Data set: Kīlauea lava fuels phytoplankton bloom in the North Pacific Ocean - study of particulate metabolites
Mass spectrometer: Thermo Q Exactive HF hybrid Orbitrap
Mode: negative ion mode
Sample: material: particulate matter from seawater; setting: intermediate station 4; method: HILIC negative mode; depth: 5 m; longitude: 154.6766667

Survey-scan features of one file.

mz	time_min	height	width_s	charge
449.5578	8.86	1.2e5	13	-
452.5526	8.88	1.2e5	20	-
79.0986	8.88	1.2e5	16	-
290.0072	8.89	1.7e5	31	-
292.0051	8.89	1.7e5	30	-
81.1035	8.89	1.3e5	27	-
178.8478	8.89	1.1e5	17	-
78.7374	8.89	9.9e4	22	-
258.8138	8.91	2.2e5	30	-
136.9085	8.91	1.7e5	23	-
80.7285	8.91	1.3e5	33	-
276.7184	8.91	1.1e5	17	-
61.0367	8.91	8.5e4	16	-
450.5550	8.92	2.9e5	22	-
384.6432	8.92	2.6e5	25	-
444.5610	8.92	2.4e5	22	-
61.0270	8.92	1.8e5	33	-
382.6453	8.92	1.5e5	24	-
77.9685	8.92	1.2e5	20	-
318.7315	8.92	9.8e4	21	-
138.9064	8.94	1.5e5	28	-
172.9573	8.94	1.4e5	13	-
214.0812	8.96	3.0e5	21	-
227.7394	8.96	1.7e5	19	-
198.8248	8.96	1.4e5	9	-
109.0050	8.96	1.4e5	6	-
61.0090	8.96	1.3e5	34	-
228.0701	8.96	1.1e5	53	-
60.9567	8.97	1.7e5	9	-
101.0230	8.97	1.4e5	8	-
447.5595	8.97	1.4e5	5	-
141.9218	8.99	8.4e4	13	-
430.6309	8.99	7.9e4	6	-
386.6413	9.00	1.8e5	29	-
78.9657	9.00	1.1e5	44	-
144.0770	9.02	2.3e5	10	-
187.0832	9.02	2.3e5	10	-
306.6785	9.03	2.3e5	40	-
256.0863	9.03	1.5e5	85	-
61.0169	9.05	2.4e5	10	-
60.9665	9.05	1.8e5	36	-
348.7069	9.05	1.4e5	16	-
428.6329	9.05	8.6e4	15	-
182.8399	9.05	5.7e4	9	-
219.8979	9.08	1.1e5	10	-
61.0091	9.08	1.0e5	14	-
115.0390	9.08	8.1e4	8	-
256.8792	9.08	7.9e4	14	-
227.2014	9.10	7.9e4	7	-
171.1384	9.11	8.4e4	45	-
61.0360	9.13	1.8e5	48	-
114.0550	9.13	9.9e4	19	-
111.0189	9.14	1.2e5	25	-
109.0397	9.16	1.7e5	4	-
104.9852	9.16	8.5e4	33	-
307.6779	9.17	1.8e5	23	-
85.0283	9.17	9.3e4	35	-
121.0990	9.19	1.2e5	11	-
218.8961	9.19	5.4e4	7	-
151.0253	9.20	1.4e5	11	-
60.9743	9.20	1.3e5	9	-
214.0798	9.22	2.6e5	54	-
117.0911	9.22	6.1e4	14	-
282.0850	9.24	1.4e5	11	-
258.7826	9.24	1.4e5	21	-
256.7844	9.24	7.5e4	5	-
117.0398	9.25	1.8e5	57	-
148.9611	9.27	3.0e5	22	-
107.0353	9.27	2.8e5	3	-
134.9597	9.27	2.6e5	26	-
201.1129	9.28	1.3e5	8	-
227.7421	9.28	1.2e5	7	-
560.8766	9.30	1.0e5	7	-
138.0188	9.30	6.7e4	58	-
134.9810	9.31	2.1e5	23	-
133.9842	9.31	1.8e5	21	-
206.9523	9.31	1.2e5	18	-
129.0912	9.31	7.7e4	28	-
239.1403	9.31	6.2e4	10	-
190.9745	9.33	2.3e5	18	-
60.9567	9.33	1.9e5	31	-
155.9996	9.33	1.3e5	26	-
191.9752	9.33	1.0e5	13	-
283.6375	9.33	9.3e4	52	-
255.7360	9.33	9.1e4	5	-
260.7308	9.33	7.3e4	5	-
259.7320	9.34	2.5e5	6	-
160.9785	9.34	1.4e5	17	-
61.0270	9.34	1.4e5	13	-
127.8963	9.34	1.0e5	10	-
98.0236	9.34	6.4e4	14	-
257.7340	9.36	2.8e5	7	-
412.1480	9.36	1.4e5	7	-
261.7299	9.36	1.0e5	5	-
242.1036	9.36	5.7e4	6	-
125.8991	9.37	2.7e5	13	-
116.9275	9.37	2.6e5	13	-
96.9764	9.37	2.1e5	26	-
165.0187	9.37	1.8e5	18	-
350.8678	9.37	1.3e5	7	-
